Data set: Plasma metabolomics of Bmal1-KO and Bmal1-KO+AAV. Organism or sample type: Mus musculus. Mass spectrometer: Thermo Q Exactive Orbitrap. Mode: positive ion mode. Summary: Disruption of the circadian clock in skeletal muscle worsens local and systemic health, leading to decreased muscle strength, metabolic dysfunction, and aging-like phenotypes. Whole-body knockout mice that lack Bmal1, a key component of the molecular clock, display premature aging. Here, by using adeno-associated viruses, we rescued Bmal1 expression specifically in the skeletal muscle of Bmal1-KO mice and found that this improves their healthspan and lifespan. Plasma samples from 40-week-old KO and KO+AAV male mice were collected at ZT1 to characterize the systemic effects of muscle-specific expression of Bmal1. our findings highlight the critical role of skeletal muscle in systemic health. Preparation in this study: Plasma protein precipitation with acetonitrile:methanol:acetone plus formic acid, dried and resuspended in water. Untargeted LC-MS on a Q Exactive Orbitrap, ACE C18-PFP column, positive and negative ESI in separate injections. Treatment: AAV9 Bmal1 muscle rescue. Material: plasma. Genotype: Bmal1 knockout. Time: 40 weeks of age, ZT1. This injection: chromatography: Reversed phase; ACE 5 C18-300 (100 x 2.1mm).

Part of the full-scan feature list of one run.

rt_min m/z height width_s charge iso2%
6.71 240.120 5.3e5 2 1 -
6.71 202.107 1.3e5 3 - -
6.71 195.122 5.6e5 3 1 -
6.71 240.180 4.3e5 3 1 -
6.72 145.086 1.3e5 3 - -
6.72 206.042 3.4e5 2 1 -
6.72 257.146 1.6e5 5 - -
6.74 300.118 2.8e5 4 1 -
6.74 221.091 1.5e5 3 1 -
6.75 98.512 9.7e5 199 - -
6.75 219.098 1.3e5 2 - -
6.76 137.046 1.6e5 2 - -
6.77 320.095 3.0e5 2 1 -
6.77 298.114 2.8e5 3 1 -
6.77 336.069 2.0e5 2 1 -
6.77 437.174 1.3e5 2 1 -
6.77 166.072 1.2e5 2 - -
6.77 106.065 8.1e5 3 - -
6.77 168.065 1.6e5 3 1 100
6.77 155.081 1.3e5 2 - -
6.78 340.102 2.0e5 2 1 -
6.79 122.547 2.4e5 1 - -
6.81 305.085 1.9e5 2 1 -
6.81 146.117 5.2e5 3 1 -
6.81 151.061 1.7e5 2 - -
6.82 227.102 3.7e5 3 1 -
6.82 122.547 1.6e5 1 - -
6.83 240.101 2.8e5 3 1 -
6.85 247.166 3.4e5 10 - -
6.90 237.086 1.7e5 3 - -
6.90 269.112 3.5e5 3 1 -
6.90 192.014 1.7e5 3 - -
6.90 325.051 1.2e5 3 1 -
6.91 154.061 2.8e5 2 - -
6.91 286.102 1.8e5 2 1 -
6.92 171.065 3.5e5 3 1 -
6.92 203.048 1.3e5 3 - -
6.92 157.083 2.6e5 4 - -
6.92 355.099 1.7e5 3 1 -
6.93 135.101 2.5e5 4 1 -
6.97 122.547 1.3e5 1 - -
6.98 221.091 1.3e5 3 - -
6.98 210.112 1.4e5 19 1 -
6.99 195.076 1.2e5 3 - -
7.03 187.144 2.4e5 3 1 -
7.03 229.154 1.4e5 3 - -
7.07 185.128 2.4e5 3 1 -
7.07 183.100 1.8e5 7 1 -
7.08 130.065 2.2e5 6 - -
7.09 311.123 7.6e5 2 1 -
7.09 122.547 3.8e5 2 - -
7.10 178.122 4.3e5 8 1 -
7.10 359.191 1.6e5 3 1 -
7.12 162.054 1.2e5 3 - -
7.12 195.112 3.3e5 2 1 -
7.15 158.081 2.0e5 3 - -
7.15 182.078 2.9e5 3 - -
7.15 76.040 1.9e5 3 - -
7.16 171.112 2.0e5 2 1 -
7.16 85.065 1.3e5 70 - -
7.17 147.009 1.5e5 3 - -
7.18 173.037 5.2e5 3 1 5
7.18 256.999 2.4e5 2 1 9
7.18 201.032 1.7e5 3 - -
7.18 158.517 3.7e5 3 - -
7.18 143.106 3.1e5 85 1 -
7.19 129.054 1.3e5 3 - -
7.19 171.149 2.2e5 3 1 -
7.19 111.044 1.7e5 42 - -
7.19 239.148 7.2e5 3 1 -
7.19 284.206 5.0e5 3 1 -
7.19 261.130 4.2e5 3 1 -
7.19 256.175 2.0e5 3 1 -
7.20 136.073 3.7e5 3 1 -
7.20 257.146 1.2e5 9 - -
7.24 329.097 2.0e5 3 1 -
7.25 160.096 2.9e5 3 - -
7.27 172.096 3.1e5 3 1 -
7.27 194.078 1.5e5 2 - -
7.27 217.154 1.4e5 3 1 -
7.31 261.144 1.0e6 2 1 2
7.31 231.170 3.0e5 3 1 -
7.32 255.133 4.6e5 2 1 -
7.32 237.123 3.6e5 2 1 -
7.32 376.123 2.2e5 2 1 -
7.32 165.054 2.1e5 3 - -
7.32 183.065 1.9e5 3 1 -
7.32 158.081 2.2e5 3 - -
7.32 265.121 1.8e5 3 1 -
7.32 83.050 1.7e5 3 - -
7.32 381.078 1.2e5 3 - -
7.33 141.091 2.1e5 57 1 -
7.33 218.969 1.9e5 5 - -
7.40 279.133 8.2e5 3 1 -
7.44 192.068 9.7e5 3 1 4
7.44 158.117 6.2e5 2 1 -
7.44 214.050 1.7e5 3 - -
7.44 174.058 1.6e5 3 - -
7.44 223.071 1.5e5 2 - -
7.44 132.044 1.5e5 2 - -
